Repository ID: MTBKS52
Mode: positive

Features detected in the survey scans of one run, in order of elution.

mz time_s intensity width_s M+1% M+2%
1372.777 637 1.9e1 3 - -
573.231 637 1.7e1 3 - -
365.643 637 1.6e1 3 - -
101.072 637 1.1e1 9 - -
796.253 638 1.9e1 3 - -
186.959 638 3.2e1 6 - -
269.173 638 2.0e1 2 - -
112.519 638 1.2e1 6 - -
468.306 639 4.9e1 4 - -
1153.630 639 1.8e1 3 - -
184.983 639 1.9e1 4 - -
304.293 640 3.6e1 5 - -
111.984 640 2.0e1 10 - -
304.298 641 3.5e1 6 - -
111.520 641 2.3e1 29 - -
575.191 641 1.7e1 3 - -
182.980 641 1.6e1 5 - -
169.983 642 1.2e1 6 - -
458.267 642 2.9e1 3 - -
112.521 642 1.6e1 4 - -
143.961 643 2.2e1 18 - -
452.241 643 4.5e1 5 - -
275.200 643 2.5e1 3 - -
1046.518 643 1.4e1 3 - -
492.271 644 6.5e1 5 - -
617.232 644 2.2e1 5 - -
277.620 645 1.1e1 3 - -
139.988 646 2.7e1 16 - -
540.306 646 2.1e1 3 - -
128.952 647 3.7e1 12 - -
243.887 647 1.1e1 4 - -
521.268 649 3.0e1 6 - -
112.520 649 1.5e1 5 - -
111.979 650 1.6e1 4 - -
113.965 651 5.5e1 25 - -
141.963 651 5.3e1 23 - -
143.958 651 2.0e1 7 - -
186.958 651 2.8e1 8 - -
169.979 651 1.4e1 6 - -
111.518 652 2.1e1 7 - -
112.515 652 1.3e1 5 - -
110.018 653 3.4e1 57 - -
115.965 653 2.6e1 32 - -
154.990 653 2.3e1 8 - -
1017.532 654 1.3e1 6 - -
184.988 654 1.9e1 3 - -
101.067 654 1.3e1 5 - -
130.007 655 1.5e1 4 - -
111.521 656 2.1e1 3 - -
113.020 656 1.2e1 4 - -
140.996 658 1.5e1 8 - -
333.137 659 4.3e1 6 - -
259.209 659 3.0e1 4 - -
1016.532 659 2.1e1 4 - -
335.261 659 1.8e1 4 - -
149.129 659 1.4e1 4 - -
606.332 659 2.8e1 4 - -
335.133 659 1.6e1 7 - -
577.276 660 6.5e1 7 39 -
351.148 660 6.5e1 6 - -
348.140 660 4.3e1 6 - -
279.221 660 3.5e1 7 - -
330.131 660 3.2e1 3 - -
233.156 660 2.1e1 6 - -
130.964 660 1.9e1 7 - -
554.427 660 1.9e1 3 - -
235.175 660 1.6e1 4 - -
208.094 660 1.2e1 5 - -
169.978 660 1.2e1 15 - -
331.135 660 5.3e1 6 - -
645.368 660 1.6e1 4 - -
372.147 661 1.8e1 5 - -
1017.512 661 1.4e1 3 - -
595.286 661 3.3e1 7 - -
186.962 662 4.0e1 6 - -
578.272 662 1.6e1 4 - -
494.316 663 2.2e1 10 - -
434.878 663 1.1e1 3 - -
430.887 663 2.1e1 4 - -
113.017 664 1.8e1 16 - -
141.002 664 1.4e1 3 - -
128.952 664 3.4e1 15 - -
113.965 665 4.7e1 21 - -
355.283 665 3.9e1 6 - -
432.879 665 1.8e1 6 - -
702.387 665 1.3e1 4 - -
337.270 666 3.1e1 3 - -
661.373 666 3.0e1 6 - -
368.154 666 2.8e1 3 - -
696.412 666 3.7e1 5 - -
100.508 666 3.5e1 49 - -
139.987 667 3.5e1 26 - -
130.969 667 2.8e1 12 - -
259.207 668 2.4e1 4 - -
278.217 668 2.1e1 2 - -
111.979 668 1.4e1 9 - -
527.236 668 6.9e1 6 - -
469.126 668 2.1e1 6 - -
281.089 668 1.9e1 4 - -
300.976 668 1.8e1 4 - -
